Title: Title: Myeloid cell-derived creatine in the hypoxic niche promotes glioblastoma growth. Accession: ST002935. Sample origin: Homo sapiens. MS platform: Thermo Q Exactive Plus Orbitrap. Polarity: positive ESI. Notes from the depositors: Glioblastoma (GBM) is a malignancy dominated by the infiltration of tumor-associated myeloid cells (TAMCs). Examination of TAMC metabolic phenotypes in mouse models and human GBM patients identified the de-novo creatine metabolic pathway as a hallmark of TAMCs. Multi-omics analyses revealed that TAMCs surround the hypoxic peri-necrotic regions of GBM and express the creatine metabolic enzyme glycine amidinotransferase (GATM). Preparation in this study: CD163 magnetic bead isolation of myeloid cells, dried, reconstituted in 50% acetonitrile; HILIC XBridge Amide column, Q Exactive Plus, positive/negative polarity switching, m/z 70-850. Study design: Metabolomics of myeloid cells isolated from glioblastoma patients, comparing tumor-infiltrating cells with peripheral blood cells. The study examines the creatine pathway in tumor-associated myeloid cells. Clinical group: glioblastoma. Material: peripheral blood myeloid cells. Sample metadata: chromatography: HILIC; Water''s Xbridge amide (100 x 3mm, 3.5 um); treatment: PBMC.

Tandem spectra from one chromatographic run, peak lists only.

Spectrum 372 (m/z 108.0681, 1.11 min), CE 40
strong (>30%): 67.0415 93.9640

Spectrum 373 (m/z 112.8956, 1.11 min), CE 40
strong (>30%): 112.8957
medium (5-30%): 63.7267 98.3141

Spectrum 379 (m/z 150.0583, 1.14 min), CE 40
strong (>30%): 56.0496 61.0107 77.9089 104.0529

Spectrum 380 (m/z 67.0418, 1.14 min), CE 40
strong (>30%): 53.7246 56.1197 67.0416

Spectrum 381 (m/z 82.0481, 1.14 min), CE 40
strong (>30%): 54.0340 55.0374 69.0049 82.0480

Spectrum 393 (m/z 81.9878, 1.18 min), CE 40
strong (>30%): 51.2862 52.8016 54.0340 55.0373 59.8305 67.3185 76.2923

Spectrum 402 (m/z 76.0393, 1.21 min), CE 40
strong (>30%): 58.0653 59.5653

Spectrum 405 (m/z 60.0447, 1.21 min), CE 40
strong (>30%): 60.0446
weak (<5%): 51.0397 51.2959 54.5129

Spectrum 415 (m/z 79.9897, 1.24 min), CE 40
strong (>30%): 52.1047 54.7966 70.8996

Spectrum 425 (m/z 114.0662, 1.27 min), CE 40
strong (>30%): 114.0662
medium (5-30%): 86.0712

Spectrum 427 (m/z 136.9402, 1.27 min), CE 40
strong (>30%): 62.0976 70.0452

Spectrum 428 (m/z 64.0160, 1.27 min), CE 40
strong (>30%): 53.8969

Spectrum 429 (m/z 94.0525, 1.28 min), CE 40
strong (>30%): 69.9951 84.8100

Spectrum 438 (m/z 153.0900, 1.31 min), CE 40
strong (>30%): 59.0606

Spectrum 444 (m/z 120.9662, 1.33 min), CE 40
strong (>30%): 51.1512 55.9244 58.3863 58.5448 58.7238 60.0752 69.7718 83.1488

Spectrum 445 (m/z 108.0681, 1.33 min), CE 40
strong (>30%): 53.9118 64.9838 93.8885

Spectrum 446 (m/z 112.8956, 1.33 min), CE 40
strong (>30%): 112.8957
medium (5-30%): 57.9729 68.0950 85.0761

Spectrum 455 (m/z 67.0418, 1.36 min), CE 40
strong (>30%): 60.5726 67.0414

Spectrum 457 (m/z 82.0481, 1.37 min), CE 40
strong (>30%): 50.9887 53.5380 54.0341 55.0374 75.1834 79.2376

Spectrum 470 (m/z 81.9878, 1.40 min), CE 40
strong (>30%): 53.9630 54.0341 55.0374

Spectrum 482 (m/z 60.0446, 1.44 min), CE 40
strong (>30%): 60.0446 60.0640
medium (5-30%): 60.0577

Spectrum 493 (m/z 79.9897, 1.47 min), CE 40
strong (>30%): 55.5421 59.5511 59.9779

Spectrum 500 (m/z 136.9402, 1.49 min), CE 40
strong (>30%): 58.5187 63.3107 64.7901 84.4761 85.6586 104.0002 132.7849

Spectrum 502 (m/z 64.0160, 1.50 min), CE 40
strong (>30%): 50.9642 53.6866 58.3055 61.7474 64.0185

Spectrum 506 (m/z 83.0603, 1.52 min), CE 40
strong (>30%): 56.0498 56.3123 60.8105 70.1955 77.3466

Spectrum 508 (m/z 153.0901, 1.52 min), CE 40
strong (>30%): 59.0606

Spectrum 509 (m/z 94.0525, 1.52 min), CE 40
strong (>30%): 50.4572 53.0263 68.8731 74.3521 74.7718

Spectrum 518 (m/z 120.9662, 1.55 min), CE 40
strong (>30%): 59.9408 66.0017 81.1082

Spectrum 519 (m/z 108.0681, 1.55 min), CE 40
strong (>30%): 57.4475 61.4521 62.7022 78.8363 82.1172

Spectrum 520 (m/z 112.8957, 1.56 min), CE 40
strong (>30%): 112.8956
medium (5-30%): 70.0651

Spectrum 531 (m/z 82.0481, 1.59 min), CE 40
strong (>30%): 54.0340 55.0373 68.2400 73.2423 75.2680 77.1931

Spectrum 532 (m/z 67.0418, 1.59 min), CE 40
strong (>30%): 56.2836 67.0415

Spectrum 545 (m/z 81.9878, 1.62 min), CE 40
strong (>30%): 51.3308 55.0373 58.0892 66.8603

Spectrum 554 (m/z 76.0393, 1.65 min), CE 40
strong (>30%): 54.3264 58.0652 63.6398

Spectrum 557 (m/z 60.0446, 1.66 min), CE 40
strong (>30%): 60.0446
weak (<5%): 52.7716

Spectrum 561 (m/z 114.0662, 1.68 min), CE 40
strong (>30%): 114.0661
medium (5-30%): 86.0712

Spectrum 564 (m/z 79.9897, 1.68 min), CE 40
strong (>30%): 50.8445 63.5019 64.5813 64.6542 65.3121

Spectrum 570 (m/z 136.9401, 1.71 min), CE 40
strong (>30%): 61.0999 72.4660 86.4324 123.6032

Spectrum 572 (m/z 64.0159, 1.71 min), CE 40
strong (>30%): 55.4491 64.0182

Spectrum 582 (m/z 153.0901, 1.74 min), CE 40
strong (>30%): 59.0606

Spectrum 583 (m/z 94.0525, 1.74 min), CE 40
strong (>30%): 58.4632 62.8776 63.8740 70.4398 83.7721

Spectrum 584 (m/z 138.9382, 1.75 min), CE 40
strong (>30%): 58.0689 60.0488 87.9715 107.1197

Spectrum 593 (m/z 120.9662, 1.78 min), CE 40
strong (>30%): 51.2743 57.2646 64.1407 91.0238

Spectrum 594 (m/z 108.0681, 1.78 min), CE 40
strong (>30%): 64.9799 78.0318 90.0672

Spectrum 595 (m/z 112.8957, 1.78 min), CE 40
strong (>30%): 112.8957
medium (5-30%): 61.9813 67.9308 96.0437

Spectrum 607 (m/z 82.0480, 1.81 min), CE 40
strong (>30%): 54.0340 55.0374
medium (5-30%): 51.9630 55.0313

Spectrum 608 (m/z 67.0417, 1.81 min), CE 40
strong (>30%): 66.0340 67.0291
medium (5-30%): 67.0418 67.3785

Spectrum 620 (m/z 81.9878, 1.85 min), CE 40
strong (>30%): 50.1048 52.2371 54.0340 55.0374 57.1489 67.4423 71.5188

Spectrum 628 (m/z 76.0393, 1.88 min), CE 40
strong (>30%): 52.8145 53.0166 58.0653 61.8034 66.8625

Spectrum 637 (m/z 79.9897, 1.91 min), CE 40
strong (>30%): 56.8455

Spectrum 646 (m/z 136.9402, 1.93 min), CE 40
strong (>30%): 70.9495 92.1127
